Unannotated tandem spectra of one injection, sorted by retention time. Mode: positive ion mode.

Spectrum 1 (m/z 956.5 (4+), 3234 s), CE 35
1811.6   24
1868.6   55
1892.6   30
1907.4   44
1908.0   100
1908.8   45
1913.1   9
1919.3   34
1928.4   12
1931.6   23
1955.9   70
1960.8   19
1968.1   48
1973.3   10
1974.2   10
1981.3   81
1982.1   13
1983.1   15
1986.1   14
1987.4   18
1991.5   30
1995.8   12

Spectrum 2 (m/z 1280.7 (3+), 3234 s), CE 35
1177.7   14
1180.2   9
1223.2   10
1262.7   14
1427.8   8
1889.1   15
1900.3   38
1940.9   26
1944.9   22
1950.8   8
1956.6   23
1969.9   9
1974.4   15
1976.4   19
1979.7   23
1981.4   23
1985.0   70
1989.7   15
1991.5   12
1994.9   100
1997.0   15
1999.2   13

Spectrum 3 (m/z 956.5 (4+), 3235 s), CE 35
868.0   63
868.7   62
890.0   18
908.5   13
909.7   11
915.2   12
919.5   100
923.1   90
970.7   13
1032.6   37
1033.7   14
1057.5   38
1058.7   12
1117.2   11
1187.1   13
1384.1   14
1735.9   11
1898.4   21
1954.3   73
1972.4   35
1983.3   41
1985.0   11

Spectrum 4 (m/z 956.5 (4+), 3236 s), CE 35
1881.1   14
1883.4   12
1888.4   4
1906.8   12
1918.3   48
1923.9   14
1940.4   4
1948.3   100
1950.0   12
1952.3   5
1954.8   6
1956.5   9
1969.9   11
1977.8   22
1979.4   5
1983.7   6
1986.9   12
1988.8   6
1989.9   49
1991.5   8
1994.9   5
1995.8   8

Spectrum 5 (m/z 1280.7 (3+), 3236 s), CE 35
959.5   7
1094.6   5
1806.0   9
1867.2   5
1897.9   11
1914.7   37
1920.4   8
1925.3   5
1946.5   11
1950.5   11
1952.8   5
1957.0   5
1961.1   6
1961.7   12
1963.4   5
1965.0   65
1976.1   5
1977.8   31
1979.6   44
1984.0   100
1984.6   6
1999.0   15

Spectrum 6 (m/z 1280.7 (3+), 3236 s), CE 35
1094.8   10
1377.4   10
1496.6   14
1789.4   18
1849.2   13
1904.3   10
1927.1   16
1939.5   10
1954.1   9
1966.4   80
1970.3   72
1972.1   9
1980.3   24
1982.6   9
1983.3   46
1984.3   45
1986.3   11
1991.5   57
1993.9   30
1994.6   30
1996.3   100
1998.7   34

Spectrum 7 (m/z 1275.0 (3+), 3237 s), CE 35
1032.7   15
1033.7   13
1057.6   38
1058.6   45
1059.5   19
1187.5   12
1226.0   13
1335.3   17
1375.5   17
1384.6   100
1385.3   23
1675.7   14
1734.8   15
1735.8   21
1736.8   16
1933.4   16
1938.0   12
1947.7   9
1962.4   9
1974.6   38
1978.4   11
1983.6   9

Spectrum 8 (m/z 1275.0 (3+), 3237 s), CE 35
1032.6   11
1033.7   13
1057.5   53
1058.6   40
1059.7   15
1156.8   9
1187.4   13
1226.0   14
1334.9   21
1383.8   12
1384.6   96
1385.3   46
1667.3   14
1676.4   14
1734.9   14
1735.9   24
1736.9   15
1923.1   16
1963.6   17
1965.3   100
1980.8   10
1991.8   10

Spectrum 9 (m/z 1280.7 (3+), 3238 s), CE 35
930.7   23
1785.7   30
1889.3   22
1916.7   34
1936.2   17
1949.4   46
1952.1   48
1953.8   73
1955.2   41
1956.9   16
1958.2   18
1961.6   36
1963.8   16
1968.8   36
1970.5   82
1971.7   42
1983.8   29
1985.0   17
1987.8   100
1993.7   57
1996.5   19
1997.8   33

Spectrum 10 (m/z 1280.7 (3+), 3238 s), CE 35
1228.9   4
1341.2   5
1368.1   4
1382.6   5
1721.9   5
1738.5   8
1807.2   6
1908.7   51
1945.0   4
1947.1   4
1948.5   4
1958.6   5
1959.4   4
1965.5   8
1966.6   5
1968.9   7
1973.4   12
1976.3   9
1982.7   100
1985.2   4
1988.1   7
1999.8   7

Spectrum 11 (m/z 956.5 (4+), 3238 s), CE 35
1029.1   9
1629.2   14
1865.9   22
1874.4   13
1882.3   24
1926.1   13
1934.0   10
1936.6   9
1952.3   20
1954.7   14
1959.3   89
1962.8   16
1967.8   10
1979.4   10
1980.4   23
1983.3   10
1989.6   9
1991.7   27
1993.9   100
1995.7   17
1999.0   69
1999.7   12

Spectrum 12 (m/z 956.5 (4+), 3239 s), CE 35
868.2   88
869.1   35
890.9   16
909.5   14
915.8   14
919.7   100
923.2   76
1032.7   29
1033.9   23
1057.6   37
1058.5   27
1117.6   13
1384.3   16
1385.3   18
1736.0   17
1920.5   16
1944.8   15
1948.7   24
1971.3   23
1977.0   14
1986.2   52
1990.3   14

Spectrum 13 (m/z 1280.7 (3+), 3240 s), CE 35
1248.7   4
1445.9   4
1863.3   5
1875.3   14
1894.5   14
1900.7   16
1948.8   5
1951.1   6
1953.8   8
1960.0   10
1964.2   5
1967.0   9
1974.1   4
1981.4   7
1983.5   7
1989.3   8
1990.0   6
1991.1   34
1993.4   17
1994.5   23
1998.7   15
1999.5   100

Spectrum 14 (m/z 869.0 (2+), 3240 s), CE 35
245.1   5
376.5   4
516.4   22
583.0   7
624.9   9
708.4   4
725.5   7
769.6   7
811.3   59
826.9   10
827.6   100
910.6   88
926.1   6
926.7   25
1037.7   5
1104.8   11
1221.6   26
1246.8   6
1251.3   13
1474.6   6
1492.6   32
1609.5   4

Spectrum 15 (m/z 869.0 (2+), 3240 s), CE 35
453.4   20
507.3   8
576.6   11
609.5   9
610.5   10
614.7   9
728.8   24
732.7   9
737.3   100
738.1   17
811.9   14
818.7   10
827.5   13
848.6   8
910.3   14
1020.6   13
1228.8   26
1229.8   45
1230.7   16
1266.5   13
1282.8   25
1283.7   21

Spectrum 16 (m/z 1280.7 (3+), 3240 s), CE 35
1306.0   10
1365.4   16
1707.9   10
1829.1   12
1880.5   25
1886.3   40
1890.8   14
1918.4   13
1925.6   10
1930.9   41
1942.0   11
1942.9   19
1950.2   10
1955.8   26
1965.1   75
1968.9   26
1972.9   14
1974.2   54
1975.5   15
1981.0   19
1993.9   100
1999.8   36

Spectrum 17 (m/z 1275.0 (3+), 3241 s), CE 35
650.7   4
1825.0   35
1854.5   4
1896.6   15
1917.7   8
1921.5   6
1937.5   23
1952.5   37
1956.1   6
1963.7   4
1968.0   29
1969.9   4
1976.3   100
1982.4   15
1985.0   10
1990.3   4
1992.5   13
1993.6   5
1995.5   7
1997.0   10
1998.0   81
1999.6   6

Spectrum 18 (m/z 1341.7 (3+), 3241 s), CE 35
1826.8   44
1872.6   10
1900.3   23
1903.7   9
1906.5   16
1917.1   100
1929.3   9
1939.0   14
1949.8   24
1950.7   95
1951.9   11
1952.5   12
1957.4   20
1964.6   29
1966.6   21
1972.7   97
1979.2   29
1986.6   25
1989.4   12
1992.4   23
1993.9   21
1997.4   11

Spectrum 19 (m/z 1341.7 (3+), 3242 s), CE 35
1895.1   13
1904.2   18
1914.7   14
1921.9   12
1922.8   24
1926.0   51
1936.5   56
1943.4   52
1945.6   30
1964.0   27
1974.9   100
1976.6   11
1977.3   17
1979.8   46
1980.6   11
1983.9   23
1985.4   14
1990.7   15
1994.8   21
1995.9   15
1997.4   37
1998.0   11

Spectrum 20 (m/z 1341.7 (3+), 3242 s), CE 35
1694.6   3
1842.7   6
1888.3   7
1906.9   100
1918.8   5
1923.8   5
1930.1   11
1931.1   8
1931.8   4
1955.1   11
1958.5   19
1959.2   30
1960.3   5
1968.3   37
1973.9   10
1977.9   7
1986.8   13
1990.5   4
1991.4   7
1992.1   13
1994.7   5
1995.8   10

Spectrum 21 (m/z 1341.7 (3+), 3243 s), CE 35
1398.2   12
1815.7   34
1846.5   23
1904.5   55
1921.9   19
1925.0   11
1933.7   80
1953.9   28
1954.6   100
1957.5   35
1965.4   26
1971.1   46
1982.0   40
1984.5   36
1985.4   48
1986.2   50
1987.6   40
1988.3   97
1992.0   77
1996.5   13
1998.3   58
1999.6   67

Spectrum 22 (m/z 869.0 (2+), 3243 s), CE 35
454.5   26
551.5   45
572.5   16
612.4   39
642.2   24
726.4   18
736.7   32
737.4   37
738.0   43
780.5   40
850.5   33
851.8   100
898.6   35
911.1   43
1016.7   20
1147.9   18
1221.6   30
1228.5   28
1229.4   18
1230.8   24
1279.6   22
1670.0   36

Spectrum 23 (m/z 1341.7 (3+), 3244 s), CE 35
1767.0   3
1825.3   4
1865.5   20
1873.2   4
1902.5   4
1903.4   39
1935.5   5
1936.3   3
1938.2   23
1941.4   4
1951.3   4
1953.2   4
1962.2   16
1971.5   5
1994.3   5
1995.5   10
1999.3   100

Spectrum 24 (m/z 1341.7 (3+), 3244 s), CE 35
1810.7   16
1879.1   6
1905.5   11
1921.0   7
1924.0   7
1933.7   12
1938.4   24
1950.7   42
1958.5   11
1960.7   8
1962.2   13
1963.6   13
1964.3   17
1965.4   12
1968.2   7
1974.8   14
1982.4   16
1983.3   15
1988.5   33
1989.7   100
1993.6   30
1995.5   55

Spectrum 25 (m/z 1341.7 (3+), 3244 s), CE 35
1841.2   6
1870.5   34
1886.8   7
1900.8   5
1917.2   9
1919.6   5
1932.4   6
1933.0   6
1944.9   3
1948.3   5
1957.0   10
1962.6   4
1970.9   15
1972.5   6
1973.6   26
1976.0   17
1979.8   14
1985.7   100
1987.4   48
1988.4   4
1992.6   22
1994.1   8

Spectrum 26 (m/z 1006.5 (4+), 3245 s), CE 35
1792.7   6
1821.1   4
1892.3   7
1914.0   5
1928.0   6
1934.5   3
1938.4   3
1945.6   6
1946.9   12
1955.5   18
1957.5   5
1959.6   4
1965.8   4
1968.0   30
1972.1   5
1977.6   32
1983.0   4
1986.1   6
1992.1   3
1994.0   100
1996.0   4
1997.7   16

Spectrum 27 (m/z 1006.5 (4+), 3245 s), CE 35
1841.6   14
1845.7   15
1905.0   24
1915.6   60
1920.6   18
1923.7   31
1931.5   31
1938.7   24
1955.2   37
1958.0   19
1960.4   100
1962.7   31
1969.2   62
1970.1   15
1971.7   40
1973.8   33
1985.6   22
1990.0   14
1990.7   24
1997.5   88
1998.4   26
1999.2   88

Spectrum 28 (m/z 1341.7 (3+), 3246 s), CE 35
1823.2   17
1843.7   20
1855.3   29
1889.3   34
1905.7   39
1938.0   26
1942.5   57
1943.3   28
1944.9   56
1947.4   21
1964.2   33
1973.2   100
1982.1   31
1985.4   70
1987.6   20
1988.4   20
1989.1   81
1992.5   29
1994.2   99
1994.9   40
1996.5   19
1998.7   16

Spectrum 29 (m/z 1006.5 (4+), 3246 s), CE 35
968.0   26
969.3   34
989.6   30
1032.7   13
1057.7   15
1127.5   11
1183.6   9
1239.2   10
1482.7   8
1818.7   9
1847.3   16
1873.2   15
1906.2   16
1911.2   20
1917.1   92
1969.7   25
1970.9   12
1980.7   100
1983.6   13
1987.9   32
1993.0   20
1999.3   14

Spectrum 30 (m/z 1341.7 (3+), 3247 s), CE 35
1719.6   18
1902.4   48
1918.3   26
1919.9   74
1929.7   38
1933.3   20
1942.6   91
1950.3   26
1951.1   37
1954.4   22
1961.0   20
1964.5   100
1968.0   28
1968.8   62
1971.0   66
1977.8   31
1981.9   23
1988.7   27
1994.9   18
1996.7   17
1997.8   33
1999.3   25

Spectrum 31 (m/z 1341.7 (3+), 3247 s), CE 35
1741.3   7
1824.8   6
1846.4   9
1886.2   22
1901.9   7
1909.5   15
1922.3   8
1927.6   100
1933.5   10
1945.8   9
1947.8   13
1952.7   68
1953.7   11
1955.3   10
1966.8   20
1970.3   13
1976.7   8
1982.5   7
1985.8   15
1987.7   26
1990.1   14
1991.0   33

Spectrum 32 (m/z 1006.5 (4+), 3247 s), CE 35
583.5   6
990.2   11
1863.9   8
1889.1   45
1895.8   6
1913.4   8
1917.2   9
1926.3   8
1942.6   11
1950.8   5
1961.2   29
1962.5   14
1966.5   22
1969.2   15
1970.5   30
1976.7   6
1979.9   7
1983.9   100
1986.9   6
1990.5   8
1997.8   62
1999.6   5

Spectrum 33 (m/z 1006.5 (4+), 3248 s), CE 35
1776.8   8
1879.4   10
1890.0   19
1900.2   6
1908.7   6
1915.5   11
1924.1   9
1924.9   12
1926.1   17
1929.0   5
1943.9   11
1949.5   7
1952.3   9
1957.1   9
1963.0   100
1972.6   6
1979.5   8
1981.0   5
1985.9   19
1990.8   20
1996.9   5
1998.8   25

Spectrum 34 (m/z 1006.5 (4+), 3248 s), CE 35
583.5   9
908.7   9
1774.5   13
1812.4   9
1851.5   12
1893.7   11
1911.0   11
1912.2   8
1942.2   39
1950.9   61
1954.9   25
1955.7   9
1972.9   91
1974.5   8
1978.0   10
1983.9   18
1988.2   100
1988.9   19
1992.2   14
1995.2   9
1997.7   11
1999.1   32

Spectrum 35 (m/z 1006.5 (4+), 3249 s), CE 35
969.2   4
1877.2   4
1924.0   5
1930.1   7
1931.2   5
1936.6   10
1939.4   8
1943.7   4
1946.6   73
1955.5   4
1961.0   12
1963.9   4
1967.0   13
1970.3   6
1978.9   100
1980.0   8
1984.5   9
1985.6   10
1991.8   14
1993.0   19
1994.3   6
1995.4   13

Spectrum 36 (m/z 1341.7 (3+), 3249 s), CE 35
1844.0   8
1853.8   38
1878.8   20
1931.1   15
1943.3   16
1944.6   19
1946.4   7
1949.7   14
1951.6   8
1959.9   9
1960.9   30
1963.9   13
1965.2   25
1967.5   24
1981.9   9
1983.6   13
1987.4   100
1988.1   38
1990.4   12
1991.9   17
1993.5   11
1999.2   9

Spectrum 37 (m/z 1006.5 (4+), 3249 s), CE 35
1058.7   5
1885.6   7
1904.1   8
1920.9   12
1924.8   12
1929.2   6
1935.4   19
1944.9   13
1948.4   10
1962.1   8
1963.8   7
1970.1   5
1972.1   5
1977.9   11
1979.2   19
1982.0   6
1985.8   8
1987.0   4
1994.9   100
1995.9   21
1998.0   89
1999.4   5

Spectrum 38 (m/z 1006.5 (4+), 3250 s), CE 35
969.5   12
988.5   13
993.1   14
1140.9   9
1817.9   15
1891.8   13
1893.4   10
1923.0   42
1932.7   17
1940.7   29
1948.6   43
1952.3   18
1956.1   26
1957.1   13
1959.5   11
1967.2   46
1983.3   100
1986.0   30
1991.9   34
1994.0   29
1995.5   39
1996.3   12

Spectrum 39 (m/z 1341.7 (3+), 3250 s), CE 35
1785.2   10
1792.4   5
1847.4   8
1862.4   6
1890.8   7
1896.8   10
1900.8   21
1933.9   9
1935.4   14
1938.1   100
1953.7   15
1958.3   6
1961.8   9
1962.4   48
1966.1   48
1967.6   5
1980.6   26
1987.5   5
1993.6   6
1996.5   10
1998.7   19
1999.5   8

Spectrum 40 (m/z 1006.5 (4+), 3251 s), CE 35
908.5   12
989.4   7
1859.3   13
1886.8   18
1893.2   15
1920.8   29
1927.4   14
1939.6   7
1940.5   52
1945.7   17
1956.4   17
1964.1   33
1965.0   8
1970.4   14
1971.2   41
1972.7   51
1973.5   14
1975.6   8
1983.5   31
1984.7   14
1996.0   19
1998.7   100

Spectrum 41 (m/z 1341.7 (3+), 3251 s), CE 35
1866.9   11
1869.3   8
1895.0   8
1909.8   7
1911.3   10
1922.4   43
1944.9   7
1949.2   18
1953.7   18
1955.6   25
1959.5   23
1966.7   6
1968.2   31
1970.7   100
1972.9   25
1975.5   8
1976.8   47
1982.4   51
1987.9   13
1993.2   12
1996.2   40
1999.9   15

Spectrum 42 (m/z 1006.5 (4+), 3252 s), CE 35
916.6   5
952.3   6
1063.0   6
1887.6   11
1889.0   6
1892.4   9
1894.7   10
1918.7   8
1952.1   24
1952.9   14
1954.7   7
1956.6   6
1972.6   6
1975.4   11
1979.5   74
1981.9   6
1984.1   6
1986.6   8
1988.9   25
1989.9   6
1998.0   6
1999.1   100

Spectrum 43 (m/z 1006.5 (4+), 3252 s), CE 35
1773.1   7
1868.0   8
1870.3   5
1911.3   5
1924.1   4
1926.8   6
1938.9   16
1941.2   58
1970.9   11
1973.1   9
1975.8   5
1977.6   14
1978.6   13
1983.2   5
1984.0   5
1987.2   4
1988.8   13
1989.9   50
1991.6   30
1992.3   35
1994.8   100
1998.2   14

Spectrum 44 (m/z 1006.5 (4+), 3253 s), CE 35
995.7   26
1814.0   20
1895.2   19
1896.6   30
1918.3   22
1936.8   72
1940.2   35
1944.8   16
1951.9   93
1959.6   24
1960.4   100
1966.6   93
1970.5   32
1976.7   88
1978.2   31
1979.3   57
1984.4   100
1985.2   37
1986.2   87
1989.7   52
1990.9   42
1998.2   27

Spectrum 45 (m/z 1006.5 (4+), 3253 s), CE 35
977.2   20
1052.2   8
1077.8   9
1206.7   9
1897.1   10
1915.5   18
1923.4   78
1930.4   54
1937.7   28
1958.7   52
1963.3   16
1965.5   14
1966.6   15
1970.3   59
1976.7   9
1978.3   31
1982.4   23
1986.7   8
1988.6   30
1991.0   100
1992.6   35
1999.9   25

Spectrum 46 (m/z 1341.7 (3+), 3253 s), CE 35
1855.1   9
1909.6   9
1911.3   6
1912.9   14
1918.3   10
1928.5   11
1936.3   10
1938.5   100
1946.9   16
1948.2   10
1951.5   47
1961.0   12
1967.5   15
1968.3   33
1973.3   50
1976.8   7
1978.0   11
1989.3   54
1990.0   13
1993.9   16
1994.6   13
1995.5   14

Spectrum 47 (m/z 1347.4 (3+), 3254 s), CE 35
1304.0   5
1315.1   4
1612.6   4
1679.8   6
1771.0   4
1850.3   33
1877.7   5
1912.2   6
1933.6   5
1936.1   100
1950.0   9
1951.4   42
1966.8   10
1967.9   33
1974.8   4
1983.9   7
1987.2   5
1988.1   18
1991.7   5
1992.7   5
1993.3   24
1998.4   8

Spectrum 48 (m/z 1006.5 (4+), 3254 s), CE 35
893.9   4
952.2   4
1885.9   20
1904.2   9
1916.1   4
1925.2   25
1943.5   31
1950.5   5
1957.6   4
1961.1   5
1969.0   14
1970.3   7
1972.2   8
1973.3   20
1981.0   41
1981.6   7
1984.7   100
1990.0   14
1991.6   5
1994.3   10
1995.7   7
1998.8   7

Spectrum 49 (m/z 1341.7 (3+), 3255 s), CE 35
1855.6   100
1879.9   15
1896.6   8
1898.7   7
1915.0   35
1920.7   13
1938.9   7
1946.1   7
1947.3   23
1955.2   55
1959.4   9
1960.6   14
1961.6   12
1963.6   16
1966.5   45
1976.5   18
1979.3   8
1980.8   9
1983.0   10
1986.3   7
1990.6   52
1994.6   7

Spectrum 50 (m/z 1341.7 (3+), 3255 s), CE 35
1287.2   15
1292.8   20
1484.4   67
1835.0   16
1881.7   62
1893.8   11
1903.2   26
1904.6   13
1910.7   60
1923.0   20
1924.7   13
1935.4   11
1939.6   26
1955.9   14
1956.7   89
1958.1   15
1959.8   14
1963.1   100
1971.0   25
1974.3   75
1987.8   17
1990.4   12

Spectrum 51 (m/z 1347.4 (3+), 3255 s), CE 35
1217.2   15
1364.0   15
1472.2   28
1488.5   38
1571.2   20
1697.6   22
1733.8   18
1878.1   16
1917.5   16
1925.1   26
1927.0   25
1937.6   69
1955.6   48
1959.7   24
1971.0   29
1974.1   30
1978.5   17
1985.5   31
1988.2   25
1992.9   100
1996.4   19
1997.3   52

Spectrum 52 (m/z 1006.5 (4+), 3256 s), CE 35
583.5   8
908.5   10
968.1   8
968.7   14
969.8   18
989.9   26
990.6   10
1058.7   7
1485.0   11
1886.0   13
1923.0   15
1931.0   7
1943.6   76
1956.1   18
1965.0   46
1977.2   38
1980.4   100
1981.4   39
1985.6   10
1988.1   16
1994.4   7
1995.8   12

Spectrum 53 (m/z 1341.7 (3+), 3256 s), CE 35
1863.1   3
1897.6   3
1905.8   3
1914.2   9
1922.4   3
1929.9   5
1932.6   2
1934.9   4
1938.4   3
1953.0   5
1964.3   3
1965.7   2
1966.7   5
1975.2   5
1977.1   4
1978.9   2
1985.6   3
1990.2   4
1991.3   100
1992.1   3
1994.6   5
1999.1   3

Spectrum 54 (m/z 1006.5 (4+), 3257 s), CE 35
1928.1   6
1933.3   2
1951.6   2
1973.5   5
1977.4   3
1988.0   8
1991.5   100
1993.0   2
1994.9   4

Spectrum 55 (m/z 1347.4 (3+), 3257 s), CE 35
1531.7   9
1597.0   7
1892.4   17
1894.0   16
1904.8   28
1908.7   20
1915.0   9
1917.9   9
1922.6   8
1933.2   10
1936.5   15
1960.4   21
1961.5   8
1966.0   31
1974.6   11
1980.6   86
1984.3   100
1986.2   19
1989.3   30
1990.1   24
1993.9   27
1996.9   7

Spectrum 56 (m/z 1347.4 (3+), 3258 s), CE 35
1665.5   7
1681.0   8
1762.8   7
1771.3   5
1812.7   14
1862.0   15
1874.2   14
1881.3   16
1885.5   33
1909.9   8
1917.3   33
1925.2   6
1930.4   21
1944.6   100
1953.0   16
1961.8   81
1971.3   6
1976.4   7
1985.7   18
1990.7   64
1993.6   22
1998.9   66

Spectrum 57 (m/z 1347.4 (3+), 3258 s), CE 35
1433.4   27
1606.3   31
1626.4   32
1745.7   34
1820.6   47
1908.2   31
1945.9   37
1951.1   30
1955.0   100
1960.1   42
1967.2   62
1970.4   67
1972.2   57
1976.9   71
1977.8   28
1982.7   27
1983.4   93
1988.3   39
1991.1   65
1992.9   31
1996.0   66
1999.8   58

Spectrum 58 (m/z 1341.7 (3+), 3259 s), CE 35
1255.5   6
1498.8   3
1674.0   3
1766.0   4
1809.5   13
1812.3   11
1854.5   3
1869.4   3
1880.0   10
1912.8   3
1940.2   22
1946.4   14
1953.3   6
1965.6   12
1966.6   4
1968.6   3
1982.1   100
1985.7   7
1990.5   25
1994.9   39
1997.6   8
1998.8   5

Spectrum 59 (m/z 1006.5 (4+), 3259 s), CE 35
968.8   14
990.2   19
1485.0   11
1828.0   16
1867.2   20
1920.3   57
1941.0   11
1945.0   17
1956.2   39
1957.3   46
1974.3   83
1975.1   16
1981.7   22
1982.9   10
1985.0   38
1987.2   63
1989.5   100
1990.3   43
1994.0   14
1995.4   48
1998.4   36
1999.8   11

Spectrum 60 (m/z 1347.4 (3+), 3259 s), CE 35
1277.9   6
1496.2   6
1520.6   5
1647.3   5
1748.8   24
1874.1   6
1896.8   7
1903.2   18
1921.2   100
1923.5   9
1936.3   6
1942.1   39
1956.7   9
1960.9   24
1966.2   15
1970.9   16
1972.4   12
1975.7   7
1979.1   5
1988.2   8
1991.0   86
1996.8   16

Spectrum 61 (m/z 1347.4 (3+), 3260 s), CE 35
1329.4   7
1440.2   8
1444.4   6
1485.1   6
1488.8   10
1879.2   6
1917.8   8
1939.5   14
1948.5   9
1950.4   11
1952.2   47
1962.6   11
1965.5   12
1972.2   6
1974.6   11
1978.7   13
1986.0   45
1987.9   15
1992.8   49
1994.8   14
1998.7   100
1999.7   10

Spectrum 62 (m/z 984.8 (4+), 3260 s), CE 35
740.6   29
956.6   30
957.6   24
1026.0   10
1083.4   17
1088.8   18
1109.1   15
1150.4   13
1827.8   21
1892.4   10
1914.7   18
1947.6   18
1965.1   9
1978.4   72
1984.5   49
1985.5   100
1986.9   96
1987.6   44
1988.6   74
1991.3   20
1994.0   98
1998.4   14

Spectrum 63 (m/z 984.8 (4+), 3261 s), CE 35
577.4   11
956.6   11
1817.1   10
1829.6   11
1840.7   11
1903.6   20
1910.1   12
1912.2   100
1925.1   10
1926.4   12
1949.2   14
1953.0   34
1954.1   12
1961.0   10
1965.7   72
1969.9   28
1973.5   10
1980.3   33
1988.5   18
1992.5   15
1994.6   37
1995.4   25

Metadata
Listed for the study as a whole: food metagenome, blank sample
MS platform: LTQ-FT (Thermo Fisher Scientific)
Run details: organism: food metagenome; food: Cheese (Parmesan)
Dataset: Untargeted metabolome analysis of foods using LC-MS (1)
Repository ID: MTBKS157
